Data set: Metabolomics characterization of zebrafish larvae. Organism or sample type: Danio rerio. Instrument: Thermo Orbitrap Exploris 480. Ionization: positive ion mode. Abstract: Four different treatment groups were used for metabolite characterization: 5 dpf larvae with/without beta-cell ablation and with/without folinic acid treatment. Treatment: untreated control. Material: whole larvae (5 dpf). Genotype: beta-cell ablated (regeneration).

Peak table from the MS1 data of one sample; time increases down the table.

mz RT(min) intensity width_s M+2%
132.102 2.50 9.2e4 29 -
401.979 2.50 8.8e4 5 -
82.053 2.51 4.2e5 8 -
223.133 2.51 2.6e5 19 -
319.284 2.51 1.7e5 8 -
778.568 2.51 1.4e5 28 -
438.379 2.51 1.2e5 6 -
390.249 2.51 9.3e4 4 -
151.033 2.52 5.1e5 7 -
512.416 2.52 4.0e5 8 -
169.086 2.52 4.0e5 7 -
319.068 2.52 2.9e5 5 -
366.003 2.52 2.9e5 7 -
185.038 2.52 1.9e5 7 -
283.154 2.52 1.9e5 17 -
331.129 2.52 1.4e5 3 -
287.185 2.52 1.3e5 9 -
832.586 2.52 1.1e5 5 -
455.051 2.54 6.5e5 4 -
816.648 2.54 4.3e5 24 -
556.442 2.54 3.2e5 8 -
600.469 2.54 2.5e5 7 -
518.333 2.54 2.2e5 5 -
109.101 2.54 1.8e5 10 -
251.139 2.54 1.8e5 5 -
688.521 2.54 1.6e5 7 -
276.126 2.54 1.4e5 9 -
324.993 2.54 1.4e5 5 -
388.234 2.54 1.3e5 3 -
780.554 2.54 1.3e5 5 -
371.005 2.54 1.2e5 10 -
526.432 2.54 1.1e5 6 -
262.101 2.54 9.0e4 3 -
187.133 2.54 7.8e4 5 -
183.101 2.55 3.7e5 9 -
113.096 2.55 2.8e5 4 -
155.106 2.55 2.8e5 12 -
644.495 2.55 2.2e5 7 -
256.227 2.55 1.8e5 6 -
247.154 2.55 1.4e5 5 -
135.055 2.55 1.4e5 5 -
860.539 2.55 1.3e5 13 -
304.212 2.55 1.2e5 5 -
370.189 2.55 9.6e4 6 -
606.349 2.55 9.3e4 3 -
214.144 2.55 9.1e4 14 -
394.352 2.55 8.7e4 5 -
100.175 2.55 8.3e4 4 -
326.254 2.56 7.0e5 6 -
822.528 2.56 5.6e5 9 -
649.519 2.56 4.7e5 7 -
786.601 2.56 3.8e5 5 -
256.264 2.56 3.5e5 7 -
345.220 2.56 2.9e5 7 -
276.180 2.56 1.8e5 14 -
100.063 2.56 1.7e5 6 -
202.180 2.56 1.6e5 6 -
210.103 2.56 1.4e5 6 -
774.600 2.56 1.3e5 7 -
776.572 2.56 1.2e5 7 -
784.584 2.56 1.1e5 4 -
414.214 2.56 1.1e5 4 -
173.117 2.56 1.1e5 9 -
292.175 2.56 1.0e5 15 -
482.405 2.56 1.0e5 9 -
331.210 2.56 9.0e4 4 -
227.164 2.56 8.8e4 19 -
97.172 2.56 8.2e4 3 -
257.222 2.57 7.6e5 5 -
889.563 2.57 2.1e5 7 -
228.079 2.57 1.7e5 6 -
370.280 2.57 1.2e5 7 -
568.313 2.57 1.0e5 5 -
264.090 2.57 9.3e4 3 -
265.128 2.57 8.0e4 3 -
240.196 2.58 2.9e5 5 -
344.228 2.58 1.8e5 5 -
300.202 2.58 1.7e5 5 -
258.206 2.58 1.6e5 5 -
239.149 2.58 1.4e5 7 -
204.105 2.58 1.1e5 10 -
325.248 2.58 1.1e5 4 -
758.570 2.59 3.2e5 6 -
388.254 2.59 1.4e5 5 -
242.212 2.59 1.3e5 5 -
256.175 2.59 9.5e4 4 -
191.128 2.59 8.7e4 4 -
85.076 2.59 8.1e4 6 -
432.280 2.60 9.3e4 7 -
212.201 2.60 8.7e4 5 -
398.327 2.60 8.6e4 7 -
564.320 2.60 8.3e4 6 -
346.259 2.60 8.0e4 11 -
563.551 2.61 7.8e5 5 -
354.337 2.61 5.7e5 10 -
224.038 2.61 5.6e5 5 -
158.117 2.61 5.1e5 12 -
762.597 2.61 4.9e5 7 -
446.095 2.61 4.4e5 5 -
888.560 2.61 3.6e5 9 -
599.503 2.61 3.5e5 9 -
732.552 2.61 2.8e5 6 -
611.504 2.61 1.9e5 7 -
95.086 2.61 1.4e5 26 -
748.586 2.61 1.4e5 5 -
265.252 2.61 1.2e5 8 -
746.568 2.61 1.1e5 7 -
414.306 2.61 9.4e4 3 -
415.321 2.61 8.4e4 3 -
255.997 2.63 7.7e5 16 -
211.133 2.63 4.8e5 11 -
266.106 2.63 3.6e5 5 -
215.128 2.63 3.2e5 4 -
581.240 2.63 3.1e5 5 -
336.326 2.63 2.4e5 17 -
356.279 2.63 1.6e5 8 -
232.154 2.63 1.2e5 11 -
486.379 2.63 1.1e5 5 -
248.059 2.63 1.1e5 8 -
149.023 2.63 9.9e4 14 -
273.135 2.63 9.7e4 16 -
463.343 2.63 9.7e4 7 -
478.161 2.63 9.5e4 5 -
161.096 2.63 9.5e4 12 -
397.310 2.63 9.4e4 4 -
178.044 2.63 9.4e4 3 -
485.356 2.63 9.1e4 6 -
355.070 2.64 3.1e5 10 -
859.531 2.64 2.2e5 10 -
720.555 2.64 1.7e5 4 -
165.127 2.64 1.1e5 7 -
180.102 2.64 8.1e4 6 -
387.079 2.65 7.6e5 5 9
257.995 2.65 3.6e5 16 -
346.332 2.65 3.4e5 13 -
474.075 2.65 1.5e5 4 -
554.238 2.65 1.4e5 5 -
706.539 2.65 1.2e5 5 -
341.153 2.65 1.1e5 7 -
331.129 2.65 1.1e5 4 -
609.271 2.65 1.0e5 4 -
273.169 2.65 9.9e4 9 -
330.137 2.65 9.7e4 7 -
340.179 2.65 8.1e4 3 -
170.154 2.65 7.8e4 5 -
270.206 2.66 1.6e5 5 -
295.212 2.66 1.3e5 5 -
188.165 2.66 1.0e5 6 -
229.180 2.66 8.2e4 3 -
311.233 2.66 8.0e4 6 -
298.186 2.67 2.2e5 5 -
271.101 2.67 2.0e5 3 -
156.077 2.67 1.7e5 7 -
195.123 2.67 1.2e5 18 -
257.000 2.67 1.0e5 14 -
300.117 2.67 9.3e4 5 -
82.053 2.68 4.5e5 16 -
450.270 2.68 4.1e5 3 -
198.185 2.68 4.1e5 5 -
878.574 2.68 3.6e5 9 -
805.690 2.68 3.6e5 13 -
211.169 2.68 3.4e5 6 -
193.159 2.68 2.9e5 7 -
352.091 2.68 2.6e5 4 -
852.560 2.68 2.3e5 8 -
415.233 2.68 2.2e5 3 -
175.148 2.68 2.0e5 7 -
356.264 2.68 1.9e5 5 -
180.174 2.68 1.9e5 3 -
279.170 2.68 1.8e5 8 -
331.184 2.68 1.7e5 7 -
100.287 2.68 1.7e5 9 -
862.560 2.68 1.7e5 8 -
334.223 2.68 1.7e5 4 -
496.421 2.68 1.6e5 8 -
317.196 2.68 1.5e5 4 -
302.132 2.68 1.3e5 6 -
245.175 2.68 1.3e5 6 -
223.118 2.68 1.3e5 3 -
861.547 2.68 1.2e5 18 -
299.186 2.68 1.2e5 11 -
144.138 2.68 1.1e5 5 -
237.133 2.68 1.0e5 5 -
292.158 2.68 9.8e4 4 -
348.319 2.68 9.7e4 5 -
222.053 2.68 9.3e4 3 -
100.398 2.68 8.4e4 8 -
602.523 2.68 8.3e4 7 -
266.033 2.69 6.4e5 4 -
364.342 2.69 4.5e5 10 -
408.369 2.69 2.7e5 10 -
191.081 2.69 2.5e5 10 -
92.950 2.69 2.1e5 5 -
240.144 2.69 2.1e5 5 -
209.154 2.69 2.0e5 13 -
400.291 2.69 1.3e5 5 -
266.173 2.69 1.1e5 4 -
342.212 2.69 9.3e4 12 -
303.290 2.69 7.8e4 11 -
284.170 2.70 1.9e5 6 -
